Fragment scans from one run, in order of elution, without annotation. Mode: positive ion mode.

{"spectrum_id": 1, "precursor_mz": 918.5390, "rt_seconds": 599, "peakList": [[784.5734,19],[783.5695,64],[782.5698,100],[724.4976,26],[723.4970,61],[600.4981,19],[599.5042,48],[577.5173,18],[226.9505,15],[146.9859,70]]}

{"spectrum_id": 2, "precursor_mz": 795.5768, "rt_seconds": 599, "peakList": [[783.5707,35],[782.5513,52],[749.5242,19],[723.4931,21],[625.5142,22],[599.4963,18],[226.9518,69],[184.0762,74],[158.9698,34],[146.9845,100]]}

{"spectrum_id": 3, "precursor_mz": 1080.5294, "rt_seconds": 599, "peakList": [[810.5754,10],[809.5845,49],[809.4896,10],[808.5869,100],[783.5731,14],[782.5627,21],[750.5212,11],[749.5034,19],[625.5190,13],[421.2268,40]]}

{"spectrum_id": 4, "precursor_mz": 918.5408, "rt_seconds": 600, "peakList": [[784.5702,9],[783.5667,48],[782.5636,100],[724.4677,9],[723.4973,41],[600.5076,15],[599.5001,39],[578.5168,8],[577.5212,15],[146.9833,59]]}

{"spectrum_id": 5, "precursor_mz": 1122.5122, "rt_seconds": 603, "peakList": [[850.5583,29],[809.5864,16],[808.5943,26],[808.5488,29],[784.5702,21],[783.5711,58],[782.5646,100],[749.5194,16],[724.5059,11],[723.4939,29]]}

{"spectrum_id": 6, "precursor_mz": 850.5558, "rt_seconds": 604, "peakList": [[784.5734,16],[783.5786,41],[782.5726,100],[724.4992,25],[723.4948,64],[600.5056,24],[599.5050,48],[578.5097,11],[577.5169,22],[146.9837,65]]}

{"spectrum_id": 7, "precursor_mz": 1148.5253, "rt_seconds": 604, "peakList": [[877.6017,10],[876.5649,17],[810.5878,14],[809.5778,38],[808.5838,100],[808.4373,9],[783.5718,22],[782.5880,39],[749.5217,18],[184.0766,40]]}

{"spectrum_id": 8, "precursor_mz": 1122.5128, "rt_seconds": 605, "peakList": [[850.5062,12],[809.6005,13],[808.5846,27],[783.5553,45],[783.4850,19],[782.5624,100],[782.4319,9],[749.5219,13],[723.4911,15],[146.9823,15]]}

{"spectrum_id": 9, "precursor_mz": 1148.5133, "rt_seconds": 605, "peakList": [[876.5795,15],[810.5927,15],[809.5789,40],[808.5843,100],[783.5815,15],[782.5630,27],[749.5082,27],[723.4850,11],[184.0729,21],[146.9858,20]]}

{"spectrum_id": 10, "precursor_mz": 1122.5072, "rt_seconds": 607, "peakList": [[809.5576,16],[808.5856,41],[784.5759,13],[783.5684,47],[783.4777,16],[782.5632,100],[782.4501,11],[724.4890,11],[723.4832,21],[599.5027,11]]}

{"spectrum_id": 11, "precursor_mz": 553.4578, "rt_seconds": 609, "peakList": [[553.4594,100],[551.6333,45],[551.5690,7],[551.4330,6],[550.6248,59],[550.5072,8],[550.2974,9],[494.2618,7],[298.3451,7],[216.9285,9]]}

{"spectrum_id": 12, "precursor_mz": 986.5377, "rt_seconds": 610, "peakList": [[784.5651,13],[783.5731,46],[782.5666,100],[724.4962,14],[723.4929,25],[600.5072,7],[599.5023,16],[577.5188,9],[421.2224,16],[146.9816,31]]}

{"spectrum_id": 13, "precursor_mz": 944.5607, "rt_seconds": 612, "peakList": [[810.5983,12],[809.5858,53],[808.5844,100],[750.4971,12],[749.5151,47],[626.5242,18],[625.5149,26],[604.5502,7],[603.5200,9],[146.9848,52]]}

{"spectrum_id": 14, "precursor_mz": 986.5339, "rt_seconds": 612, "peakList": [[784.5781,14],[784.5264,8],[783.5773,50],[782.5685,100],[724.5178,11],[723.4953,29],[600.5018,13],[599.4984,20],[421.2219,13],[146.9838,25]]}

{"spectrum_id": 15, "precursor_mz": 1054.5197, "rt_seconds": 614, "peakList": [[808.5969,18],[808.5430,11],[784.5805,12],[783.5677,54],[782.5668,100],[782.4680,18],[724.4962,14],[723.4881,22],[599.4998,10],[146.9855,13]]}

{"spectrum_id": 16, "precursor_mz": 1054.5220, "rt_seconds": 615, "peakList": [[808.5812,13],[784.5512,10],[783.5715,46],[783.4175,7],[782.5658,100],[780.5688,7],[724.4868,7],[723.4924,17],[599.5025,10],[146.9800,7]]}

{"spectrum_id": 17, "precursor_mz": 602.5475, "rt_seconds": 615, "peakList": [[602.5423,100],[347.2520,8],[315.2180,4],[266.9758,4],[260.9552,5],[258.9161,4],[200.9574,4],[135.0077,9]]}

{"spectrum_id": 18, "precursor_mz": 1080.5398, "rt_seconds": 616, "peakList": [[810.5712,14],[809.5846,51],[808.5837,100],[783.5858,13],[782.5712,17],[750.4888,16],[749.5195,27],[749.4771,21],[625.5283,12],[146.9824,26]]}

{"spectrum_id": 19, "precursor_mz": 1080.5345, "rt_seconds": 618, "peakList": [[876.5839,12],[810.5824,12],[809.5876,51],[808.5803,100],[808.4689,15],[783.5700,12],[782.5623,18],[749.5173,23],[421.2231,13],[146.9864,18]]}

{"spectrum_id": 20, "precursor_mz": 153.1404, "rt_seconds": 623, "peakList": [[153.1401,100],[144.0917,4],[125.1072,12],[108.0793,3],[96.0820,11]]}

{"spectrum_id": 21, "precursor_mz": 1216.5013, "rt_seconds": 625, "peakList": [[877.5799,14],[876.5436,14],[810.5936,19],[809.5658,39],[808.5726,100],[783.5682,22],[782.5620,43],[749.5244,10],[725.4859,8],[146.9869,8]]}

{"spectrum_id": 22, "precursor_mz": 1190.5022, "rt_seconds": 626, "peakList": [[810.5753,21],[809.5805,43],[808.5840,71],[784.5711,14],[783.5741,38],[782.5682,100],[749.5129,29],[723.4833,25],[184.0721,33],[146.9822,26]]}

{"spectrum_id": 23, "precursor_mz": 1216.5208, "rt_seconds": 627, "peakList": [[877.5660,16],[876.5729,22],[810.5974,11],[809.5987,50],[808.5887,100],[808.4816,20],[783.5734,28],[782.5646,42],[782.5048,10],[749.5052,10]]}

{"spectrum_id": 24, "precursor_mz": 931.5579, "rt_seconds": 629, "peakList": [[809.5900,34],[808.5839,100],[783.5726,27],[782.5724,68],[750.5179,17],[749.5148,24],[723.4993,15],[625.5124,15],[226.9575,21],[146.9809,23]]}

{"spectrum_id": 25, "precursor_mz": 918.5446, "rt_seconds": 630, "peakList": [[784.5564,8],[783.5743,40],[782.5663,100],[724.5045,23],[723.4959,28],[600.4992,20],[599.5024,33],[577.5010,16],[226.9549,8],[146.9838,53]]}

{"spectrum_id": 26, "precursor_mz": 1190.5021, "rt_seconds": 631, "peakList": [[809.5858,34],[809.5267,13],[808.5917,66],[784.5846,14],[783.5731,52],[782.5709,100],[782.4868,15],[723.4979,14],[184.0763,21],[146.9812,22]]}

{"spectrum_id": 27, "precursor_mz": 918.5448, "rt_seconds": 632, "peakList": [[784.5778,8],[783.5719,47],[782.5687,100],[780.5530,7],[724.4962,20],[723.4962,48],[600.5099,20],[599.4998,53],[577.5023,16],[146.9840,53]]}

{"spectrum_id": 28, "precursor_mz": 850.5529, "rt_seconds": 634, "peakList": [[784.5650,14],[783.5740,47],[782.5659,100],[724.4974,26],[723.4955,50],[600.5002,22],[599.5015,52],[578.5284,10],[577.5270,16],[146.9833,93]]}

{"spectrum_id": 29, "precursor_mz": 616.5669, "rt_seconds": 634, "peakList": [[616.5604,100],[614.5459,5],[479.2683,4],[297.8430,4],[284.2730,5],[275.1172,4],[226.9550,7],[216.9174,5],[176.0566,5],[135.0027,4]]}

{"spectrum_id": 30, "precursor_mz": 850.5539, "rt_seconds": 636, "peakList": [[784.5749,12],[783.5735,43],[782.5645,100],[724.4919,19],[723.4998,63],[600.5081,19],[599.5015,49],[578.5085,9],[577.5200,21],[146.9840,90]]}

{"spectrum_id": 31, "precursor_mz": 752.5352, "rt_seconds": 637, "peakList": [[711.3823,26],[710.3782,22],[709.3853,40],[686.6260,8],[618.5685,15],[617.5580,43],[616.5601,100],[616.4376,10],[226.9475,9],[176.0714,8]]}

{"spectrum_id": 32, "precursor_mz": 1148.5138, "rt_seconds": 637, "peakList": [[876.5734,16],[810.6002,14],[810.5460,17],[809.5850,52],[808.5848,100],[783.5331,11],[782.5613,24],[749.5078,21],[226.9537,17],[184.0777,14]]}

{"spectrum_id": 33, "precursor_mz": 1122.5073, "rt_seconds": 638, "peakList": [[851.5668,10],[851.5355,10],[850.5729,15],[809.5862,12],[808.5702,16],[783.5761,40],[782.5643,100],[782.4540,12],[723.4929,20],[226.9487,23]]}

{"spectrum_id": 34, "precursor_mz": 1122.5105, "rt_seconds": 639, "peakList": [[850.5531,10],[809.5836,13],[808.5746,17],[808.5356,13],[784.5773,14],[783.5739,48],[782.5690,100],[724.5104,8],[723.4869,13],[226.9508,8]]}

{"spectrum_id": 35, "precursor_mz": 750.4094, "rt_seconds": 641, "peakList": [[712.3750,15],[711.3723,66],[710.3849,43],[709.3792,100],[618.5703,6],[617.5630,17],[617.5005,7],[616.5554,35],[270.9730,10],[184.0767,12]]}

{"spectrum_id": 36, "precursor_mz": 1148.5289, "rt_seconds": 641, "peakList": [[877.5480,15],[876.5703,13],[810.6000,24],[809.5812,66],[808.5886,100],[783.5869,13],[782.5716,25],[749.4982,27],[226.9528,14],[146.9832,11]]}

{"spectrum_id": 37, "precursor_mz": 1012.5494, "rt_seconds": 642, "peakList": [[876.5778,7],[810.5942,11],[809.5875,40],[808.5842,100],[750.5131,15],[749.4980,22],[625.5181,20],[421.2293,15],[226.9513,11],[146.9843,16]]}

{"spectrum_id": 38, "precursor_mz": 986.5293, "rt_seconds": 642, "peakList": [[850.5660,9],[784.5777,9],[783.5679,33],[782.5661,100],[724.4959,9],[723.4937,24],[599.5066,8],[421.2309,8],[226.9510,18],[146.9825,22]]}

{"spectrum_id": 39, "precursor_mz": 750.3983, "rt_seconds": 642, "peakList": [[712.3713,14],[711.3723,38],[711.3163,14],[710.3926,43],[710.2654,8],[709.3799,100],[617.5646,11],[616.5688,38],[270.9759,6],[226.9532,7]]}

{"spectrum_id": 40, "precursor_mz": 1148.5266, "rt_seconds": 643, "peakList": [[876.5872,17],[810.6032,11],[809.5957,49],[808.5836,100],[808.4700,17],[783.5734,13],[782.5727,24],[749.5054,12],[226.9543,15],[146.9840,16]]}

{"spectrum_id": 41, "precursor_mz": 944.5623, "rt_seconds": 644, "peakList": [[810.6030,12],[809.5886,52],[808.5902,100],[750.5004,18],[749.5049,47],[626.5125,22],[625.5222,30],[603.5422,14],[226.9557,10],[146.9842,56]]}

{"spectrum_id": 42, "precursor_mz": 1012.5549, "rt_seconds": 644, "peakList": [[810.5989,13],[810.5668,13],[809.5916,65],[808.5851,100],[750.5153,19],[749.5129,45],[625.5192,21],[421.2141,13],[226.9493,18],[146.9841,30]]}

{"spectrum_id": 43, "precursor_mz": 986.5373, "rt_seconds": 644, "peakList": [[784.5793,16],[783.5714,45],[782.5742,100],[724.5084,12],[723.4943,28],[600.5008,10],[599.5079,13],[577.5085,11],[226.9552,13],[146.9834,40]]}

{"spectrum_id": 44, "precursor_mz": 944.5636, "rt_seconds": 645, "peakList": [[810.5960,16],[809.5824,39],[808.5875,100],[750.5119,21],[749.5085,48],[626.5306,20],[625.5209,42],[603.5366,11],[226.9537,9],[146.9834,69]]}

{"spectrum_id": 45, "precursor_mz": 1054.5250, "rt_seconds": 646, "peakList": [[809.5774,12],[808.5888,19],[784.5735,13],[783.5648,45],[782.5679,100],[782.4060,10],[723.4878,29],[599.5020,15],[226.9502,19],[146.9813,27]]}

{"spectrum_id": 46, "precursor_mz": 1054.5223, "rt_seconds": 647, "peakList": [[808.5851,25],[784.5726,17],[783.5735,54],[783.5108,18],[782.5635,100],[750.4872,8],[723.4941,27],[599.5220,13],[226.9510,10],[146.9787,19]]}

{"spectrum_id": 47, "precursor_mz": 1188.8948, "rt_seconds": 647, "peakList": [[876.5705,13],[850.5685,32],[850.5114,13],[809.5884,61],[808.5887,80],[808.4567,11],[784.5770,12],[783.5814,53],[782.5708,100],[749.4962,13]]}

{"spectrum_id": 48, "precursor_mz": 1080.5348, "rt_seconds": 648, "peakList": [[810.5880,12],[809.5809,43],[808.5824,100],[808.4582,11],[750.5203,11],[749.5239,17],[749.4862,16],[625.5102,14],[421.2336,15],[146.9826,18]]}

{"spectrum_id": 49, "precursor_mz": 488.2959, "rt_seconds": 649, "peakList": [[488.2944,100],[471.2459,5],[470.2813,15],[470.1740,6],[421.2137,15],[413.2682,15],[321.1389,6],[286.9787,6],[226.9541,6],[158.9645,9]]}

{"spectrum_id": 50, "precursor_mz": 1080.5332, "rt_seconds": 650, "peakList": [[810.5831,17],[809.5785,53],[808.5826,100],[782.5743,10],[750.5251,9],[750.4902,10],[749.5130,21],[625.5247,15],[421.2221,19],[146.9820,15]]}

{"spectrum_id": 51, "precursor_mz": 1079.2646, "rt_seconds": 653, "peakList": [[1079.2581,19],[1077.2705,14],[810.5898,12],[809.5907,64],[808.5869,100],[782.5576,11],[750.5153,11],[749.5108,32],[421.2349,18],[146.9861,14]]}

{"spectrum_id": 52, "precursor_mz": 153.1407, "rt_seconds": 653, "peakList": [[153.1414,100],[125.1130,14],[112.0776,3],[111.0903,6],[107.0936,3],[98.0875,6],[96.0846,8]]}

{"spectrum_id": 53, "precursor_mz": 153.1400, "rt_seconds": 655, "peakList": [[153.1414,100],[125.1112,9],[111.0878,6],[99.0945,3],[98.0894,4],[96.0831,11]]}

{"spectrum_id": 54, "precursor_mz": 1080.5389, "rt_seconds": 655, "peakList": [[1078.2635,12],[810.5767,13],[809.5946,43],[808.5862,100],[782.5677,10],[750.5124,16],[749.5035,25],[625.5188,10],[421.2275,26],[146.9852,11]]}

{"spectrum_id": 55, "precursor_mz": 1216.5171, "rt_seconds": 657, "peakList": [[877.5807,10],[876.5692,16],[810.6011,12],[809.5859,42],[809.4978,12],[808.5818,100],[783.5917,16],[783.5688,14],[782.5521,24],[749.5164,13]]}

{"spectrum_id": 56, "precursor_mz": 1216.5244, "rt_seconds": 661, "peakList": [[877.5758,12],[876.5794,14],[876.5265,13],[810.6021,11],[809.5833,42],[809.5054,11],[808.5839,100],[783.5870,13],[782.5736,29],[749.5075,17]]}

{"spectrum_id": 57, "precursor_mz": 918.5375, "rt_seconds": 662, "peakList": [[784.5723,15],[783.5555,43],[782.5639,100],[724.4942,24],[723.4923,47],[600.4808,15],[599.4937,40],[578.5178,13],[577.5117,16],[146.9836,72]]}

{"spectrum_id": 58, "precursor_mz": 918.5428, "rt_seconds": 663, "peakList": [[784.5737,14],[783.5698,39],[783.4821,13],[782.5709,100],[724.4928,19],[723.4911,48],[600.4964,11],[599.4919,30],[577.5053,12],[146.9831,82]]}

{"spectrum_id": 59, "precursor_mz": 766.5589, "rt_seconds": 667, "peakList": [[764.1777,17],[763.6288,11],[763.1869,13],[632.5915,11],[631.5823,43],[630.5772,100],[226.9521,23],[185.0793,21],[184.0754,36],[146.9845,11]]}

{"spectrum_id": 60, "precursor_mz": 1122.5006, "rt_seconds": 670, "peakList": [[850.5355,21],[809.5906,19],[808.6013,18],[808.5529,16],[784.5674,22],[783.5743,59],[783.5004,14],[782.5671,100],[780.5690,18],[146.9845,16]]}

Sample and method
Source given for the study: animalia
Acquired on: maXis
Preparation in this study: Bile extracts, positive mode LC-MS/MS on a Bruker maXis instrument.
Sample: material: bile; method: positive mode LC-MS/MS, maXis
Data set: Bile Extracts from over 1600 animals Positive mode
